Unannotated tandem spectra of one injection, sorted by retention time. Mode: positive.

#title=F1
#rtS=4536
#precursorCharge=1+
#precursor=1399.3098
Mz 1383.506 | h 100; Mz 1205.458 | h 9; Mz 928.184 | h 8
Mz 1227.200 | h 7; Mz 1159.326 | h 7; Mz 1382.552 | h 7
Mz 1146.240 | h 6; Mz 613.763 | h 6; Mz 1233.732 | h 6
Mz 331.233 | h 6; Mz 341.409 | h 6; Mz 875.907 | h 6
Mz 645.957 | h 6; Mz 1342.704 | h 6

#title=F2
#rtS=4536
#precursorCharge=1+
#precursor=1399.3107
Mz 1382.513 | h 100; Mz 1147.001 | h 16; Mz 1090.214 | h 7
Mz 1260.374 | h 7; Mz 1277.175 | h 7; Mz 449.478 | h 6
Mz 1122.223 | h 6; Mz 1161.051 | h 6; Mz 824.045 | h 6
Mz 1300.664 | h 6; Mz 1381.873 | h 6; Mz 353.331 | h 6
Mz 847.459 | h 5; Mz 1138.108 | h 5

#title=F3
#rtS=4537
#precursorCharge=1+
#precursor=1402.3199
Mz 1385.475 | h 100; Mz 1384.661 | h 58; Mz 1342.404 | h 19
Mz 1303.411 | h 15; Mz 1136.946 | h 13; Mz 1302.310 | h 12
Mz 799.731 | h 11; Mz 1383.640 | h 10; Mz 815.885 | h 8
Mz 823.387 | h 8; Mz 409.470 | h 7; Mz 827.816 | h 7
Mz 561.180 | h 7; Mz 492.569 | h 7

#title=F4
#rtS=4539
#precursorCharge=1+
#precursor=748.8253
Mz 300.325 | h 100; Mz 184.073 | h 31; Mz 338.377 | h 24
Mz 748.831 | h 11; Mz 660.736 | h 3; Mz 282.315 | h 3
Mz 185.076 | h 3

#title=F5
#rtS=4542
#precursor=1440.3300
Mz 827.828 | h 100; Mz 826.919 | h 89; Mz 1422.073 | h 72
Mz 855.815 | h 55; Mz 854.961 | h 53; Mz 1422.904 | h 41
Mz 865.725 | h 36; Mz 863.877 | h 35; Mz 853.013 | h 26
Mz 1380.605 | h 26; Mz 1381.603 | h 21; Mz 1323.074 | h 20
Mz 861.042 | h 20; Mz 1404.634 | h 20

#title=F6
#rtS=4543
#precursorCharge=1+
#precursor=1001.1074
Mz 983.116 | h 100; Mz 984.013 | h 91; Mz 940.783 | h 18
Mz 966.390 | h 14; Mz 954.951 | h 14; Mz 942.079 | h 13
Mz 701.807 | h 12; Mz 943.039 | h 10; Mz 964.825 | h 9
Mz 984.660 | h 8; Mz 956.958 | h 8; Mz 899.234 | h 8
Mz 980.589 | h 7; Mz 729.859 | h 7

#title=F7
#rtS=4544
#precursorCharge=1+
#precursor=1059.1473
Mz 1042.237 | h 100; Mz 1041.108 | h 14; Mz 1024.210 | h 4
Mz 1006.401 | h 3; Mz 1017.370 | h 2

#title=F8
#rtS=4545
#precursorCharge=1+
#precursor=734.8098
Mz 328.357 | h 100; Mz 184.073 | h 88; Mz 356.388 | h 15
Mz 734.814 | h 7; Mz 338.377 | h 3; Mz 282.315 | h 3
Mz 185.077 | h 3; Mz 310.347 | h 3; Mz 580.639 | h 3
Mz 412.451 | h 2; Mz 370.404 | h 2; Mz 300.326 | h 2

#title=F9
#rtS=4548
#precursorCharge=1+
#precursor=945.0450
Mz 928.148 | h 100; Mz 927.188 | h 38; Mz 645.689 | h 9
Mz 886.841 | h 6; Mz 885.663 | h 5; Mz 884.635 | h 4
Mz 605.696 | h 3; Mz 910.009 | h 3; Mz 356.328 | h 3
Mz 901.049 | h 3; Mz 909.360 | h 3; Mz 619.619 | h 3
Mz 617.488 | h 3; Mz 603.576 | h 2

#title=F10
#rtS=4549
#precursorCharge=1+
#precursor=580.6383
Mz 562.719 | h 100; Mz 563.716 | h 49; Mz 324.395 | h 17
Mz 296.343 | h 14; Mz 352.416 | h 10; Mz 564.356 | h 5
Mz 325.368 | h 4; Mz 520.417 | h 4

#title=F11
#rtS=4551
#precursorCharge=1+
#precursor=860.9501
Mz 860.951 | h 100; Mz 300.326 | h 22; Mz 356.388 | h 12
Mz 296.331 | h 5; Mz 842.940 | h 4; Mz 352.393 | h 3
Mz 282.315 | h 2; Mz 328.357 | h 2; Mz 338.378 | h 1
Mz 184.073 | h 1; Mz 272.294 | h 1

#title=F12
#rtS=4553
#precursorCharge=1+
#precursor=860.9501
Mz 843.053 | h 100; Mz 300.304 | h 74; Mz 356.422 | h 59
Mz 844.040 | h 37; Mz 296.300 | h 12; Mz 352.425 | h 10
Mz 301.204 | h 6; Mz 338.385 | h 6; Mz 561.631 | h 4

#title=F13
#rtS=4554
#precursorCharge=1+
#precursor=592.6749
Mz 592.675 | h 100; Mz 591.663 | h 30; Mz 592.474 | h 1
Mz 592.429 | h 1; Mz 592.909 | h 1; Mz 592.857 | h 1
Mz 592.828 | h 1

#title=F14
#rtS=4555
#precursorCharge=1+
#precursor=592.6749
Mz 574.592 | h 100; Mz 575.480 | h 45; Mz 532.391 | h 20
Mz 533.255 | h 20; Mz 534.372 | h 18

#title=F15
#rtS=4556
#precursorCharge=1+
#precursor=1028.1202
Mz 1012.263 | h 100; Mz 1011.167 | h 81; Mz 855.107 | h 12
Mz 994.183 | h 12; Mz 993.401 | h 12; Mz 968.551 | h 10
Mz 953.024 | h 10; Mz 507.665 | h 9; Mz 970.327 | h 9
Mz 787.952 | h 8; Mz 899.534 | h 8; Mz 736.630 | h 8
Mz 476.567 | h 8; Mz 945.181 | h 8

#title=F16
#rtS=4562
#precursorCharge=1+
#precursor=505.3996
Mz 487.415 | h 100; Mz 445.277 | h 31; Mz 488.354 | h 25
Mz 364.307 | h 19; Mz 447.241 | h 15; Mz 446.145 | h 9
Mz 389.209 | h 9; Mz 469.357 | h 8; Mz 355.147 | h 8
Mz 417.300 | h 8; Mz 281.129 | h 8; Mz 496.871 | h 7
Mz 497.557 | h 6; Mz 401.311 | h 6

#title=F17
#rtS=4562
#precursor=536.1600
Mz 299.061 | h 100; Mz 476.870 | h 70; Mz 415.036 | h 56
Mz 281.051 | h 56; Mz 149.045 | h 41; Mz 417.857 | h 35
Mz 359.028 | h 16; Mz 320.919 | h 14; Mz 167.055 | h 14
Mz 344.976 | h 13; Mz 451.863 | h 11; Mz 221.085 | h 10
Mz 223.063 | h 9; Mz 503.108 | h 8

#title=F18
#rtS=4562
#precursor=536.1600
Mz 519.114 | h 100; Mz 503.160 | h 37; Mz 281.024 | h 23
Mz 476.034 | h 5; Mz 517.563 | h 5; Mz 519.746 | h 4
Mz 476.968 | h 4; Mz 478.016 | h 2

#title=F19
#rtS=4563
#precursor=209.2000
Mz 191.040 | h 100; Mz 149.006 | h 69; Mz 167.131 | h 31
Mz 163.156 | h 9; Mz 192.080 | h 8; Mz 139.173 | h 6
Mz 181.113 | h 4; Mz 135.077 | h 4; Mz 150.124 | h 3
Mz 125.128 | h 3; Mz 107.109 | h 2; Mz 165.113 | h 2
Mz 153.163 | h 2; Mz 111.090 | h 2

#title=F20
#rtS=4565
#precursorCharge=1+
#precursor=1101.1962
Mz 1084.352 | h 100; Mz 1083.160 | h 36; Mz 1042.239 | h 15
Mz 1066.297 | h 14; Mz 1048.374 | h 8; Mz 818.769 | h 7
Mz 1043.117 | h 7; Mz 1040.927 | h 7; Mz 918.049 | h 6
Mz 918.751 | h 6; Mz 1065.215 | h 5; Mz 1056.541 | h 4
Mz 1020.259 | h 4; Mz 1017.264 | h 4

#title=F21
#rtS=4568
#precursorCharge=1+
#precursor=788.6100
Mz 184.081 | h 100; Mz 603.662 | h 23; Mz 770.938 | h 12
Mz 730.598 | h 9; Mz 771.854 | h 6; Mz 769.905 | h 5
Mz 185.172 | h 4

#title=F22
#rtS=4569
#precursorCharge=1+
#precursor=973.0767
Mz 956.166 | h 100; Mz 955.099 | h 54; Mz 912.899 | h 8
Mz 914.010 | h 8; Mz 673.789 | h 8; Mz 954.300 | h 6
Mz 937.074 | h 5; Mz 914.961 | h 4; Mz 956.937 | h 4
Mz 938.198 | h 4; Mz 939.430 | h 3; Mz 648.682 | h 3
Mz 927.253 | h 3; Mz 603.551 | h 3

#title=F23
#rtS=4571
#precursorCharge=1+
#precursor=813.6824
Mz 184.014 | h 100; Mz 795.821 | h 37; Mz 755.719 | h 4
Mz 184.864 | h 3; Mz 753.891 | h 3; Mz 628.747 | h 3
Mz 754.845 | h 2; Mz 391.339 | h 2; Mz 778.116 | h 2

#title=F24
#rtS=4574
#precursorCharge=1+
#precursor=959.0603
Mz 942.154 | h 100; Mz 941.111 | h 65; Mz 646.891 | h 26
Mz 659.735 | h 24; Mz 647.845 | h 19; Mz 603.701 | h 10
Mz 631.852 | h 10; Mz 899.110 | h 7; Mz 657.761 | h 6
Mz 808.867 | h 5; Mz 605.715 | h 5; Mz 924.214 | h 4
Mz 901.205 | h 3; Mz 632.768 | h 3

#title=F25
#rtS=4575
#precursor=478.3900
Mz 419.852 | h 100; Mz 322.914 | h 29; Mz 360.838 | h 25
Mz 418.855 | h 16; Mz 304.903 | h 10; Mz 437.860 | h 5
Mz 337.271 | h 4; Mz 223.218 | h 3; Mz 102.128 | h 3
Mz 137.132 | h 2; Mz 129.854 | h 2; Mz 184.777 | h 2
Mz 232.928 | h 2; Mz 411.200 | h 2

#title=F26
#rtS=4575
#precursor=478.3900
Mz 460.347 | h 100; Mz 461.344 | h 48; Mz 418.250 | h 34
Mz 419.129 | h 28; Mz 337.338 | h 17; Mz 420.220 | h 17
Mz 443.415 | h 17; Mz 360.951 | h 12; Mz 436.246 | h 12
Mz 434.367 | h 10; Mz 442.424 | h 10; Mz 415.327 | h 9
Mz 433.404 | h 8; Mz 360.220 | h 8

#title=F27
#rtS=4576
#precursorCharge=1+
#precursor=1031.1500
Mz 1014.035 | h 100; Mz 1012.994 | h 45; Mz 971.165 | h 24
Mz 790.814 | h 17; Mz 994.797 | h 14; Mz 907.070 | h 10
Mz 504.478 | h 8; Mz 1014.872 | h 8; Mz 941.176 | h 7
Mz 985.512 | h 7; Mz 999.141 | h 6; Mz 987.017 | h 6
Mz 832.805 | h 6; Mz 772.526 | h 5

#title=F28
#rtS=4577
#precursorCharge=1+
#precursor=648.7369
Mz 648.737 | h 100; Mz 340.393 | h 1; Mz 312.362 | h 1

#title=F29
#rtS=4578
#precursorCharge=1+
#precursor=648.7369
Mz 630.699 | h 100; Mz 631.607 | h 42

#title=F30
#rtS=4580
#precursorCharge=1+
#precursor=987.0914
Mz 970.049 | h 100; Mz 687.843 | h 7; Mz 968.508 | h 5
Mz 603.656 | h 4; Mz 926.867 | h 2; Mz 631.612 | h 2
Mz 805.322 | h 2; Mz 225.235 | h 2

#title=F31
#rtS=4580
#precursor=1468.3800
Mz 1451.572 | h 100; Mz 451.446 | h 12; Mz 1295.456 | h 12
Mz 1233.737 | h 10; Mz 1369.484 | h 9; Mz 875.589 | h 9
Mz 1450.658 | h 9; Mz 1028.883 | h 8; Mz 545.719 | h 8
Mz 782.483 | h 8; Mz 832.985 | h 8; Mz 1381.380 | h 7
Mz 742.917 | h 7; Mz 557.592 | h 7

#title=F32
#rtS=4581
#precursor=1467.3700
Mz 1450.438 | h 100; Mz 1407.850 | h 31; Mz 875.577 | h 17
Mz 789.920 | h 16; Mz 878.644 | h 14; Mz 1449.136 | h 12
Mz 864.919 | h 11; Mz 1201.286 | h 10; Mz 1122.062 | h 9
Mz 779.979 | h 9; Mz 1382.467 | h 9; Mz 880.948 | h 9
Mz 957.837 | h 8; Mz 407.443 | h 8

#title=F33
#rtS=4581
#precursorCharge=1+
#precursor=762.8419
Mz 184.073 | h 100; Mz 356.389 | h 59; Mz 185.077 | h 20
Mz 186.078 | h 9; Mz 125.000 | h 6; Mz 338.378 | h 5
Mz 762.845 | h 5

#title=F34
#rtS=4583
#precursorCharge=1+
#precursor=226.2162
Mz 167.108 | h 100; Mz 86.106 | h 31; Mz 166.128 | h 27
Mz 208.160 | h 23; Mz 150.130 | h 18; Mz 209.200 | h 13
Mz 100.130 | h 13; Mz 141.118 | h 11; Mz 184.168 | h 11
Mz 168.102 | h 6; Mz 123.052 | h 3; Mz 155.142 | h 3
Mz 127.098 | h 3; Mz 180.143 | h 2

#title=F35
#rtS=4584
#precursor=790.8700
Mz 300.366 | h 100; Mz 605.630 | h 37; Mz 772.805 | h 7
Mz 773.824 | h 6; Mz 184.043 | h 4; Mz 338.385 | h 2

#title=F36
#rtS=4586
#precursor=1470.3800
Mz 1453.685 | h 100; Mz 1452.792 | h 90; Mz 1410.824 | h 29
Mz 910.734 | h 26; Mz 1231.303 | h 18; Mz 869.019 | h 15
Mz 893.859 | h 14; Mz 1426.675 | h 14; Mz 1329.285 | h 13
Mz 760.151 | h 11; Mz 1434.812 | h 11; Mz 855.820 | h 11
Mz 1451.793 | h 11; Mz 751.701 | h 10

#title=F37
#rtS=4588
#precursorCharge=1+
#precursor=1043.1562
Mz 1025.308 | h 100; Mz 1026.215 | h 64; Mz 1008.353 | h 26
Mz 1007.455 | h 16; Mz 983.754 | h 14; Mz 986.808 | h 13
Mz 958.664 | h 10; Mz 998.951 | h 10; Mz 985.107 | h 9
Mz 953.059 | h 9; Mz 982.896 | h 9; Mz 1011.450 | h 9
Mz 743.892 | h 7; Mz 538.662 | h 7

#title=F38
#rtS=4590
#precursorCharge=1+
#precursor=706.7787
Mz 576.739 | h 100; Mz 338.388 | h 65; Mz 282.302 | h 39
Mz 594.779 | h 24; Mz 578.763 | h 22; Mz 577.757 | h 16
Mz 548.694 | h 15; Mz 184.059 | h 13; Mz 688.656 | h 12
Mz 689.627 | h 8; Mz 552.709 | h 8; Mz 538.672 | h 7
Mz 300.303 | h 7; Mz 662.841 | h 6

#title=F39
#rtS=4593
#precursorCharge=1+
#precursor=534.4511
Mz 516.479 | h 100; Mz 474.049 | h 43; Mz 517.543 | h 42
Mz 475.082 | h 41; Mz 296.273 | h 27; Mz 476.090 | h 21
Mz 415.752 | h 20; Mz 492.696 | h 9; Mz 499.355 | h 7
Mz 504.359 | h 7; Mz 434.105 | h 7; Mz 491.469 | h 7
Mz 488.456 | h 6; Mz 472.421 | h 6

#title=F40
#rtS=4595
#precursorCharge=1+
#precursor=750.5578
Mz 707.583 | h 100; Mz 732.811 | h 59; Mz 390.293 | h 43
Mz 732.160 | h 30; Mz 626.683 | h 20; Mz 387.070 | h 10
Mz 690.174 | h 10; Mz 361.335 | h 10; Mz 691.012 | h 9
Mz 412.314 | h 8; Mz 714.680 | h 6; Mz 609.708 | h 6
Mz 388.252 | h 6; Mz 692.770 | h 6

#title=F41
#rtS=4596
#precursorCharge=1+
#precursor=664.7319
Mz 608.521 | h 100; Mz 646.873 | h 80; Mz 647.864 | h 44
Mz 607.682 | h 18; Mz 552.447 | h 15; Mz 551.472 | h 4
Mz 629.616 | h 4; Mz 609.364 | h 3

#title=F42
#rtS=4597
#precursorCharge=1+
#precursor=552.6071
Mz 534.676 | h 100; Mz 296.331 | h 55; Mz 535.671 | h 47
Mz 297.300 | h 9; Mz 300.349 | h 6; Mz 496.306 | h 6

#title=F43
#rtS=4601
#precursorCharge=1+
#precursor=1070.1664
Mz 1054.270 | h 100; Mz 1053.167 | h 64; Mz 1011.262 | h 21
Mz 1036.316 | h 19; Mz 953.109 | h 10; Mz 1012.867 | h 8
Mz 1012.057 | h 8; Mz 1039.254 | h 8; Mz 786.797 | h 8
Mz 943.872 | h 7; Mz 604.184 | h 7; Mz 1010.457 | h 7
Mz 1000.006 | h 7; Mz 687.784 | h 7

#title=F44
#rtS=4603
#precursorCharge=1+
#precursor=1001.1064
Mz 983.080 | h 100; Mz 984.189 | h 91; Mz 941.128 | h 39
Mz 885.939 | h 22; Mz 965.991 | h 20; Mz 985.233 | h 18
Mz 760.954 | h 13; Mz 838.867 | h 12; Mz 943.076 | h 11
Mz 956.107 | h 11; Mz 991.477 | h 10; Mz 675.616 | h 9
Mz 369.437 | h 9; Mz 633.793 | h 9

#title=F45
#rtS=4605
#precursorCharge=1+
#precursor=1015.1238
Mz 997.121 | h 100; Mz 998.193 | h 98; Mz 1006.907 | h 28
Mz 955.929 | h 21; Mz 957.743 | h 15; Mz 715.744 | h 14
Mz 978.804 | h 14; Mz 955.246 | h 13; Mz 872.034 | h 12
Mz 603.639 | h 12; Mz 954.400 | h 12; Mz 980.206 | h 11
Mz 981.197 | h 11; Mz 760.794 | h 10

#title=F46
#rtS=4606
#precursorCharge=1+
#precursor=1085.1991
Mz 1067.221 | h 100; Mz 1068.349 | h 92; Mz 1050.194 | h 38
Mz 1025.891 | h 30; Mz 788.830 | h 18; Mz 1025.012 | h 14
Mz 500.606 | h 13; Mz 832.691 | h 13; Mz 1012.223 | h 13
Mz 815.849 | h 10; Mz 1048.637 | h 10; Mz 820.294 | h 9
Mz 772.667 | h 9; Mz 938.904 | h 9

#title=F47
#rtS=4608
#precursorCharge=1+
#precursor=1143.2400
Mz 1126.420 | h 100; Mz 1125.541 | h 69; Mz 809.331 | h 46
Mz 891.740 | h 44; Mz 1083.800 | h 44; Mz 1108.272 | h 24
Mz 1111.665 | h 23; Mz 606.922 | h 23; Mz 895.095 | h 21
Mz 810.043 | h 20; Mz 1107.128 | h 20; Mz 1059.206 | h 19
Mz 935.721 | h 18; Mz 594.795 | h 18

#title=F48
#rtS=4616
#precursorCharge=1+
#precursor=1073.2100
Mz 1056.252 | h 100; Mz 1055.247 | h 40; Mz 1014.069 | h 22
Mz 1012.782 | h 20; Mz 976.122 | h 13; Mz 987.041 | h 13
Mz 1037.819 | h 12; Mz 780.970 | h 10; Mz 1014.981 | h 10
Mz 687.892 | h 10; Mz 1057.124 | h 10; Mz 1042.601 | h 8
Mz 1029.938 | h 8; Mz 1036.930 | h 7

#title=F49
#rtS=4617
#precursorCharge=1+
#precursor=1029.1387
Mz 1012.235 | h 100; Mz 1011.320 | h 45; Mz 969.695 | h 8
Mz 211.211 | h 6; Mz 899.841 | h 4; Mz 939.540 | h 4
Mz 792.774 | h 4; Mz 505.795 | h 4; Mz 910.999 | h 4
Mz 759.782 | h 4; Mz 805.116 | h 4; Mz 787.987 | h 3
Mz 552.822 | h 3; Mz 263.318 | h 3

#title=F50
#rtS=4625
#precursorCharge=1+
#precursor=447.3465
Mz 289.112 | h 100; Mz 141.101 | h 66; Mz 307.180 | h 36
Mz 85.077 | h 19; Mz 99.089 | h 14; Mz 148.971 | h 6
Mz 431.113 | h 4; Mz 429.380 | h 4; Mz 387.253 | h 3

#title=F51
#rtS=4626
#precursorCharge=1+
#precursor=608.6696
Mz 590.771 | h 100; Mz 591.752 | h 47; Mz 352.388 | h 24
Mz 296.314 | h 18; Mz 552.511 | h 5; Mz 297.275 | h 4

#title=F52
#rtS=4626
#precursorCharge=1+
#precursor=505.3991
Mz 487.396 | h 100; Mz 446.081 | h 27; Mz 445.226 | h 25
Mz 447.250 | h 22; Mz 488.323 | h 16; Mz 496.772 | h 15
Mz 461.353 | h 10; Mz 283.107 | h 10; Mz 448.380 | h 9
Mz 364.325 | h 9; Mz 417.239 | h 9; Mz 459.177 | h 8
Mz 280.955 | h 7; Mz 428.495 | h 7

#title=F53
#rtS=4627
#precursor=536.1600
Mz 299.061 | h 100; Mz 476.869 | h 54; Mz 415.036 | h 52
Mz 281.051 | h 52; Mz 149.045 | h 38; Mz 417.857 | h 26
Mz 359.028 | h 15; Mz 167.055 | h 13; Mz 344.976 | h 12
Mz 320.919 | h 11; Mz 223.063 | h 10; Mz 503.107 | h 9
Mz 221.084 | h 8; Mz 341.017 | h 8

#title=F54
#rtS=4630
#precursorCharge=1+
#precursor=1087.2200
Mz 1070.134 | h 100; Mz 1069.093 | h 46; Mz 1027.013 | h 40
Mz 788.720 | h 24; Mz 1052.194 | h 22; Mz 1070.957 | h 22
Mz 1029.240 | h 21; Mz 904.152 | h 16; Mz 1038.914 | h 14
Mz 760.648 | h 14; Mz 1028.030 | h 14; Mz 718.741 | h 14
Mz 1057.630 | h 14; Mz 1009.211 | h 13

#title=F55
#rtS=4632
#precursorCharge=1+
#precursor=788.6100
Mz 184.098 | h 100; Mz 603.659 | h 21; Mz 770.910 | h 10
Mz 730.821 | h 6; Mz 771.716 | h 5; Mz 770.010 | h 5
Mz 185.108 | h 5; Mz 728.953 | h 3; Mz 524.522 | h 2
Mz 752.808 | h 2

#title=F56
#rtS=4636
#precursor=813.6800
Mz 184.023 | h 100; Mz 795.768 | h 36; Mz 755.525 | h 4
Mz 726.787 | h 4; Mz 754.511 | h 4; Mz 606.722 | h 4
Mz 628.695 | h 3; Mz 796.637 | h 3; Mz 207.961 | h 3
Mz 185.155 | h 2; Mz 728.406 | h 2; Mz 390.335 | h 2
Mz 715.408 | h 2

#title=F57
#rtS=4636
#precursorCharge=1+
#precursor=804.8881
Mz 184.073 | h 100; Mz 804.891 | h 76; Mz 356.388 | h 23
Mz 300.325 | h 18; Mz 185.077 | h 9; Mz 338.380 | h 5
Mz 761.539 | h 5; Mz 680.638 | h 4; Mz 164.008 | h 4
Mz 310.350 | h 3; Mz 133.085 | h 3; Mz 352.391 | h 2
Mz 744.730 | h 2; Mz 375.188 | h 2

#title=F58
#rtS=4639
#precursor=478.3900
Mz 419.852 | h 100; Mz 322.914 | h 33; Mz 360.838 | h 27
Mz 418.856 | h 14; Mz 304.904 | h 13; Mz 437.863 | h 6
Mz 167.994 | h 3; Mz 337.272 | h 3; Mz 263.900 | h 3
Mz 359.840 | h 3; Mz 155.180 | h 3; Mz 298.057 | h 2

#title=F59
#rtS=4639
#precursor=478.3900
Mz 460.392 | h 100; Mz 461.318 | h 54; Mz 418.254 | h 41
Mz 420.215 | h 40; Mz 419.217 | h 33; Mz 459.555 | h 16
Mz 337.305 | h 15; Mz 417.302 | h 14; Mz 433.376 | h 14
Mz 436.232 | h 14; Mz 434.250 | h 11; Mz 443.362 | h 10
Mz 402.435 | h 10; Mz 435.348 | h 9

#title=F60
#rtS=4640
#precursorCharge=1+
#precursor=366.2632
Mz 348.216 | h 100; Mz 349.337 | h 52; Mz 306.251 | h 39
Mz 324.184 | h 17; Mz 330.346 | h 14; Mz 307.355 | h 13
Mz 308.195 | h 12; Mz 322.351 | h 11; Mz 331.369 | h 11
Mz 292.232 | h 9; Mz 279.243 | h 8; Mz 264.189 | h 8
Mz 320.307 | h 7; Mz 323.201 | h 7

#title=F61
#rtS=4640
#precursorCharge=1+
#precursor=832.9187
Mz 184.073 | h 100; Mz 832.921 | h 42; Mz 338.377 | h 25
Mz 300.325 | h 20; Mz 185.076 | h 13; Mz 272.296 | h 3
Mz 814.910 | h 3; Mz 328.357 | h 2; Mz 744.827 | h 2
Mz 745.479 | h 2; Mz 186.077 | h 2; Mz 282.314 | h 2

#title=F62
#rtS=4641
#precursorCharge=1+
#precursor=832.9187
Mz 300.294 | h 100; Mz 814.881 | h 14; Mz 815.752 | h 9
Mz 184.050 | h 7; Mz 773.811 | h 7; Mz 356.105 | h 4
Mz 282.267 | h 4; Mz 774.787 | h 4; Mz 744.885 | h 4
Mz 300.970 | h 3; Mz 772.790 | h 3; Mz 745.685 | h 2
Mz 328.385 | h 2; Mz 355.100 | h 2

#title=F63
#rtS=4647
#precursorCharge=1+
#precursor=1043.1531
Mz 1026.140 | h 100; Mz 1025.040 | h 87; Mz 1008.253 | h 15
Mz 760.950 | h 14; Mz 957.817 | h 13; Mz 718.923 | h 11
Mz 955.006 | h 10; Mz 999.220 | h 10; Mz 791.468 | h 10
Mz 983.339 | h 9; Mz 790.559 | h 9; Mz 985.400 | h 8
Mz 684.929 | h 8; Mz 984.065 | h 8

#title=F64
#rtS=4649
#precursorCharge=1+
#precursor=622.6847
Mz 604.729 | h 100; Mz 605.494 | h 20; Mz 562.383 | h 11
Mz 354.379 | h 8; Mz 356.384 | h 6; Mz 564.207 | h 6
Mz 563.155 | h 6; Mz 338.357 | h 4; Mz 323.312 | h 3
Mz 267.130 | h 3; Mz 564.930 | h 3; Mz 587.009 | h 3
Mz 548.149 | h 3; Mz 567.394 | h 3

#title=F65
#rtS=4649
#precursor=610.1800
Mz 355.109 | h 100; Mz 591.782 | h 47; Mz 592.914 | h 22
Mz 353.433 | h 7; Mz 296.352 | h 6; Mz 281.058 | h 5
Mz 221.055 | h 5; Mz 297.348 | h 5; Mz 371.108 | h 5
Mz 352.435 | h 4; Mz 577.159 | h 4; Mz 356.190 | h 3
Mz 266.993 | h 3

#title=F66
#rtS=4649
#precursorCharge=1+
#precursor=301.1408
Mz 301.141 | h 100; Mz 240.232 | h 10; Mz 277.825 | h 5
Mz 258.899 | h 4; Mz 276.908 | h 3; Mz 282.315 | h 3
Mz 294.828 | h 3; Mz 234.899 | h 2; Mz 276.817 | h 2
Mz 245.080 | h 1; Mz 216.887 | h 1; Mz 283.321 | h 1
Mz 283.202 | h 1; Mz 138.000 | h 1

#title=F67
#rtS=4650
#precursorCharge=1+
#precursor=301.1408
Mz 283.252 | h 100; Mz 240.300 | h 60; Mz 241.161 | h 35
Mz 259.117 | h 20; Mz 255.180 | h 16; Mz 284.202 | h 10
Mz 257.033 | h 10; Mz 201.072 | h 8; Mz 229.219 | h 8
Mz 243.141 | h 7; Mz 260.102 | h 6; Mz 189.129 | h 6
Mz 285.219 | h 6; Mz 199.199 | h 6

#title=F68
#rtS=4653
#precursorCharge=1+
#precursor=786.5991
Mz 183.994 | h 100; Mz 768.794 | h 6; Mz 728.696 | h 5
Mz 645.799 | h 3; Mz 726.829 | h 3; Mz 727.712 | h 3
Mz 504.587 | h 2; Mz 522.480 | h 2

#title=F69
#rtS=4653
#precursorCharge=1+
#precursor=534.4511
Mz 474.872 | h 100; Mz 492.881 | h 43; Mz 415.860 | h 42
Mz 475.873 | h 22; Mz 347.923 | h 19; Mz 288.908 | h 18
Mz 433.870 | h 13; Mz 296.329 | h 12; Mz 300.910 | h 11
Mz 322.914 | h 11; Mz 318.921 | h 10; Mz 493.881 | h 8
Mz 416.862 | h 8; Mz 306.919 | h 7

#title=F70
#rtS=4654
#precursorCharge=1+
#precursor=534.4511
Mz 516.452 | h 100; Mz 517.469 | h 46; Mz 474.176 | h 43
Mz 475.066 | h 41; Mz 416.025 | h 30; Mz 433.984 | h 24
Mz 393.435 | h 22; Mz 476.152 | h 19; Mz 499.493 | h 16
Mz 490.600 | h 13; Mz 417.055 | h 12; Mz 449.260 | h 9
Mz 525.073 | h 7; Mz 493.160 | h 7

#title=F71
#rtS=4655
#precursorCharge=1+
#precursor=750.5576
Mz 707.599 | h 100; Mz 390.382 | h 27; Mz 732.805 | h 25
Mz 626.720 | h 14; Mz 579.883 | h 14; Mz 609.709 | h 11
Mz 577.838 | h 9; Mz 412.296 | h 8; Mz 578.753 | h 7
Mz 733.716 | h 7; Mz 361.358 | h 6; Mz 576.796 | h 5
Mz 690.739 | h 5; Mz 692.032 | h 5

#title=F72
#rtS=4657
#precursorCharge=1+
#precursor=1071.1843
Mz 1054.100 | h 100; Mz 1053.151 | h 18; Mz 772.560 | h 5
Mz 921.604 | h 4; Mz 997.139 | h 4; Mz 1054.721 | h 3
Mz 760.891 | h 3; Mz 923.541 | h 3; Mz 835.132 | h 3
Mz 225.285 | h 3; Mz 1026.833 | h 3; Mz 351.419 | h 3
Mz 503.212 | h 3; Mz 920.913 | h 2

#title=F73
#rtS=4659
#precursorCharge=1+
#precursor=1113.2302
Mz 1095.430 | h 100; Mz 531.831 | h 32; Mz 1012.793 | h 28
Mz 1077.340 | h 27; Mz 1035.469 | h 23; Mz 1065.149 | h 22
Mz 1081.376 | h 22; Mz 1067.338 | h 21; Mz 981.800 | h 20
Mz 1028.725 | h 19; Mz 840.805 | h 19; Mz 1097.016 | h 19
Mz 1053.522 | h 18; Mz 1068.653 | h 17

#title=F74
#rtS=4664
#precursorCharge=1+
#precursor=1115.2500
Mz 1115.235 | h 100; Mz 1097.273 | h 33; Mz 1083.961 | h 24
Mz 932.044 | h 20; Mz 1054.552 | h 17; Mz 1055.451 | h 13
Mz 1067.976 | h 9; Mz 741.582 | h 8; Mz 1023.409 | h 7
Mz 781.722 | h 7; Mz 920.092 | h 7; Mz 1009.211 | h 7
Mz 832.821 | h 7; Mz 803.704 | h 6

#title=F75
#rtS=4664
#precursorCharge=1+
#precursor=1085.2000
Mz 184.073 | h 100; Mz 1085.190 | h 35; Mz 1014.984 | h 7
Mz 198.806 | h 7; Mz 335.147 | h 7; Mz 244.106 | h 7
Mz 537.268 | h 7; Mz 701.849 | h 7; Mz 519.947 | h 7
Mz 291.146 | h 7; Mz 355.283 | h 7; Mz 457.435 | h 7
Mz 494.031 | h 6; Mz 160.906 | h 6

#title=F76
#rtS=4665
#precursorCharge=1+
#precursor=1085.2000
Mz 1068.259 | h 100; Mz 1067.097 | h 58; Mz 1049.189 | h 17
Mz 1040.951 | h 15; Mz 1050.339 | h 14; Mz 903.115 | h 13
Mz 1024.330 | h 11; Mz 1039.114 | h 11; Mz 984.472 | h 11
Mz 1025.962 | h 11; Mz 1025.132 | h 9; Mz 782.884 | h 9
Mz 1063.655 | h 9; Mz 1020.383 | h 8

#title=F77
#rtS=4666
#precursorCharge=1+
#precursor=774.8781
Mz 774.878 | h 100; Mz 184.073 | h 2

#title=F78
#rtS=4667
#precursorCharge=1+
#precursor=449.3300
Mz 431.370 | h 100; Mz 290.208 | h 46; Mz 291.223 | h 40
Mz 389.221 | h 35; Mz 142.158 | h 25; Mz 141.147 | h 23
Mz 391.200 | h 21; Mz 432.391 | h 20; Mz 407.265 | h 18
Mz 289.227 | h 16; Mz 85.057 | h 15; Mz 309.214 | h 13
Mz 308.250 | h 11; Mz 390.231 | h 10

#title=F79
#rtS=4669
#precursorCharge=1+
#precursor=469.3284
Mz 451.247 | h 100; Mz 409.303 | h 49; Mz 452.355 | h 46
Mz 329.207 | h 32; Mz 411.312 | h 19; Mz 410.381 | h 16
Mz 425.207 | h 11; Mz 433.373 | h 9; Mz 381.271 | h 8
Mz 423.352 | h 8; Mz 460.885 | h 8; Mz 439.539 | h 7
Mz 330.233 | h 7; Mz 427.438 | h 7

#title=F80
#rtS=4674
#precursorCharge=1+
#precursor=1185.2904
Mz 1168.462 | h 100; Mz 1167.211 | h 36; Mz 1100.135 | h 17
Mz 868.938 | h 12; Mz 858.528 | h 10; Mz 528.281 | h 8
Mz 1052.885 | h 8; Mz 1065.539 | h 7; Mz 836.844 | h 7
Mz 1122.208 | h 7; Mz 546.483 | h 7; Mz 837.790 | h 7
Mz 963.685 | h 6; Mz 1125.941 | h 6

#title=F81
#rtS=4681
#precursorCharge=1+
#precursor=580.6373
Mz 562.699 | h 100; Mz 563.702 | h 59; Mz 324.376 | h 22
Mz 296.315 | h 19; Mz 352.413 | h 13; Mz 268.275 | h 8
Mz 537.825 | h 6; Mz 520.316 | h 5; Mz 419.800 | h 5
Mz 521.157 | h 4

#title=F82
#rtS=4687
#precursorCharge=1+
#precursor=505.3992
Mz 487.407 | h 100; Mz 445.243 | h 40; Mz 447.258 | h 17
Mz 488.441 | h 17; Mz 496.815 | h 11; Mz 364.311 | h 11
Mz 469.491 | h 9; Mz 280.964 | h 8; Mz 417.243 | h 7
Mz 283.148 | h 7; Mz 446.112 | h 7; Mz 387.169 | h 6
Mz 419.973 | h 6; Mz 365.372 | h 6

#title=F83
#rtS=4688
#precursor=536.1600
Mz 299.061 | h 100; Mz 415.036 | h 59; Mz 476.869 | h 56
Mz 281.051 | h 56; Mz 149.045 | h 42; Mz 417.856 | h 29
Mz 359.028 | h 16; Mz 167.055 | h 15; Mz 344.976 | h 14
Mz 320.919 | h 11; Mz 223.063 | h 9; Mz 221.084 | h 9
Mz 341.017 | h 8; Mz 451.862 | h 8

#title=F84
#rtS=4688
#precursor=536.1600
Mz 519.129 | h 100; Mz 503.155 | h 43; Mz 281.052 | h 27
Mz 519.834 | h 5; Mz 476.951 | h 3; Mz 476.100 | h 3
Mz 417.930 | h 2

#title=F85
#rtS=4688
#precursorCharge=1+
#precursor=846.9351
Mz 846.935 | h 100; Mz 184.073 | h 65; Mz 590.659 | h 26
Mz 356.388 | h 14; Mz 534.596 | h 13; Mz 828.929 | h 12
Mz 185.077 | h 6; Mz 338.377 | h 3; Mz 352.393 | h 3
Mz 296.331 | h 3; Mz 300.324 | h 3; Mz 594.653 | h 2
Mz 109.101 | h 2; Mz 591.659 | h 2

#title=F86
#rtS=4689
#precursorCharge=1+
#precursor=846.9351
Mz 828.933 | h 100; Mz 575.558 | h 86; Mz 830.004 | h 82
Mz 661.709 | h 41; Mz 577.639 | h 40; Mz 547.642 | h 32
Mz 787.906 | h 24; Mz 184.065 | h 22; Mz 549.637 | h 22
Mz 573.662 | h 19; Mz 590.859 | h 18; Mz 787.039 | h 15
Mz 591.818 | h 13; Mz 534.715 | h 13

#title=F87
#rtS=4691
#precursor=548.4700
Mz 530.443 | h 100; Mz 531.485 | h 82; Mz 475.437 | h 61
Mz 488.481 | h 24; Mz 490.294 | h 19; Mz 489.378 | h 18
Mz 487.745 | h 13; Mz 539.792 | h 12; Mz 506.440 | h 11
Mz 264.259 | h 10; Mz 512.472 | h 10; Mz 474.471 | h 9
Mz 513.474 | h 8; Mz 540.464 | h 7

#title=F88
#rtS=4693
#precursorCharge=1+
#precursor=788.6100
Mz 184.057 | h 100; Mz 603.617 | h 26; Mz 770.853 | h 7
Mz 185.096 | h 7; Mz 769.974 | h 5; Mz 771.776 | h 3
Mz 730.657 | h 3; Mz 506.417 | h 2; Mz 524.490 | h 2
Mz 647.785 | h 2

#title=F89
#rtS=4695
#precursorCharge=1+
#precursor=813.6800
Mz 184.057 | h 100; Mz 795.809 | h 34; Mz 606.633 | h 5
Mz 184.923 | h 5; Mz 728.696 | h 4; Mz 208.056 | h 4
Mz 726.809 | h 4; Mz 754.833 | h 3; Mz 715.862 | h 3
Mz 628.720 | h 2; Mz 755.765 | h 2; Mz 753.325 | h 2

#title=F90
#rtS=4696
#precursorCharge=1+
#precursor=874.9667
Mz 300.361 | h 100; Mz 575.605 | h 63; Mz 603.664 | h 37
Mz 857.961 | h 27; Mz 577.584 | h 19; Mz 857.068 | h 17
Mz 601.659 | h 11; Mz 689.740 | h 4; Mz 814.967 | h 4
Mz 789.683 | h 4; Mz 720.970 | h 3; Mz 301.215 | h 3
Mz 839.840 | h 3; Mz 816.755 | h 3

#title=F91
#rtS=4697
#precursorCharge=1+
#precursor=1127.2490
Mz 1127.235 | h 100; Mz 1109.375 | h 33; Mz 1110.237 | h 15
Mz 1067.361 | h 8; Mz 1118.365 | h 7; Mz 1092.384 | h 7
Mz 843.353 | h 6; Mz 1068.629 | h 5; Mz 1053.140 | h 5
Mz 496.550 | h 5; Mz 952.882 | h 5; Mz 945.157 | h 4
Mz 980.444 | h 4; Mz 949.366 | h 4

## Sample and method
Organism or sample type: Homo sapiens
MS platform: LTQ Orbitrap Velos
Sample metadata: method: lipidomics, positive mode, LC-MS/MS, LTQ Orbitrap Velos; time: 0 h; extract: MPLEx chloroform/methanol, lipid phase; material: primary human airway epithelial cells; treatment: icMERS-CoV infection
Title: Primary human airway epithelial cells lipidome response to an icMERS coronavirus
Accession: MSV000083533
